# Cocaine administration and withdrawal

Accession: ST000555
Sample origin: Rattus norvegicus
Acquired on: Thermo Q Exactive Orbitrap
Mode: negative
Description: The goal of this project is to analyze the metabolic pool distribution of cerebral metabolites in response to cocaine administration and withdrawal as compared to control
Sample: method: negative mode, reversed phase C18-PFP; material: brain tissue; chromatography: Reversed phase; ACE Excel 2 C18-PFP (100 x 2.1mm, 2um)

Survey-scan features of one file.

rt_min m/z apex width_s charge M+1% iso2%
2.17 857.0 5.9e3 4 - - -
2.17 270.2 5.9e3 4 - - -
2.17 151.0 5.8e3 6 - - -
2.18 254.0 3.1e4 2 - - -
2.18 625.3 3.0e4 2 1 36 -
2.18 253.2 2.6e4 2 - - -
2.18 415.0 2.4e4 3 - - -
2.18 588.3 1.6e4 2 1 37 22
2.18 720.2 1.4e4 2 - - -
2.18 335.2 1.4e4 2 - - -
2.18 664.3 1.2e4 3 1 56 -
2.18 733.2 1.2e4 3 - - -
2.18 596.2 1.1e4 3 - - -
2.18 474.2 1.1e4 2 - - -
2.18 524.2 1.1e4 5 - - -
2.18 605.0 1.1e4 2 - - -
2.18 670.4 9.9e3 2 1 59 -
2.18 681.3 8.4e3 4 - - -
2.18 880.3 7.3e3 2 - - -
2.18 278.3 7.2e3 2 - - -
2.18 267.2 7.1e3 3 - - -
2.18 863.3 7.0e3 2 - - -
2.18 623.9 6.6e3 4 - - -
2.18 879.5 6.2e3 6 - - -
2.18 388.2 6.0e3 4 - - -
2.18 731.2 3.4e4 2 1 35 -
2.18 854.3 2.1e4 1 1 48 20
2.18 275.1 2.0e4 2 - - -
2.18 643.3 2.0e4 2 - - -
2.18 857.7 1.9e4 3 - - -
2.18 647.4 1.9e4 2 - - -
2.18 438.1 1.8e4 2 - - -
2.18 314.2 1.4e4 2 - - -
2.18 644.1 1.3e4 3 - - -
2.18 646.1 1.2e4 4 - - -
2.18 597.3 1.1e4 1 - - -
2.18 663.5 8.7e3 2 - - -
2.18 485.2 8.5e3 2 - - -
2.18 686.2 8.5e3 2 - - -
2.18 726.2 8.2e3 4 - - -
2.18 690.2 8.2e3 4 - - -
2.18 990.5 7.9e3 3 - - -
2.18 523.2 7.9e3 4 - - -
2.18 882.8 7.7e3 4 - - -
2.18 668.2 7.5e3 5 - - -
2.18 231.2 7.4e3 4 - - -
2.18 368.2 7.3e3 3 - - -
2.18 829.2 7.3e3 3 1 28 -
2.18 827.2 6.7e3 4 - - -
2.18 401.2 6.7e3 3 - - -
2.18 475.3 6.6e3 4 - - -
2.18 306.2 6.6e3 4 - - -
2.18 869.0 6.6e3 2 - - -
2.18 761.4 6.6e3 2 - - -
2.18 614.1 5.9e3 4 - - -
2.19 340.1 3.5e4 2 1 30 -
2.19 548.2 3.1e4 2 - - -
2.19 573.3 2.6e4 3 - - -
2.19 568.2 1.7e4 3 - - -
2.19 642.3 1.6e4 3 - - -
2.19 567.5 1.2e4 4 - - -
2.19 869.5 1.1e4 3 - - -
2.19 433.2 1.1e4 2 - - -
2.19 850.2 1.0e4 4 - - -
2.19 821.2 9.9e3 5 - - -
2.19 890.0 7.7e3 4 - - -
2.19 922.6 7.6e3 3 - - -
2.19 926.1 7.2e3 4 - - -
2.19 621.1 7.2e3 2 - - -
2.19 559.2 7.1e3 2 - - -
2.19 316.3 7.0e3 4 - - -
2.19 594.2 6.8e3 3 - - -
2.19 312.2 6.7e3 3 - - -
2.19 383.2 6.7e3 2 - - -
2.19 884.4 6.5e3 6 - - -
2.19 917.4 6.1e3 4 - - -
2.19 887.0 6.1e3 4 - - -
2.20 705.8 3.7e4 2 1 44 -
2.20 638.4 2.4e4 3 - - -
2.20 349.3 1.9e4 3 - - -
2.20 560.1 1.6e4 2 1 38 -
2.20 637.4 1.2e4 2 - - -
2.20 641.4 1.2e4 2 - - -
2.20 845.3 1.1e4 3 1 38 -
2.20 843.6 1.0e4 3 - - -
2.20 450.3 1.0e4 3 - - -
2.20 336.2 9.0e3 3 - - -
2.20 324.3 8.6e3 3 - - -
2.20 610.2 7.6e3 4 - - -
2.20 769.2 7.5e3 4 - - -
2.20 654.3 6.9e3 3 - - -
2.20 657.3 6.6e3 6 - - -
2.20 437.4 6.5e3 3 - - -
2.20 466.4 6.4e3 2 - - -
2.20 885.2 6.3e3 3 - - -
2.20 354.2 6.1e3 2 - - -
2.20 539.2 5.8e3 4 - - -
2.20 178.1 2.6e4 2 - - -
2.20 301.0 2.6e4 2 1 31 19
2.20 630.8 2.4e4 2 1 36 -
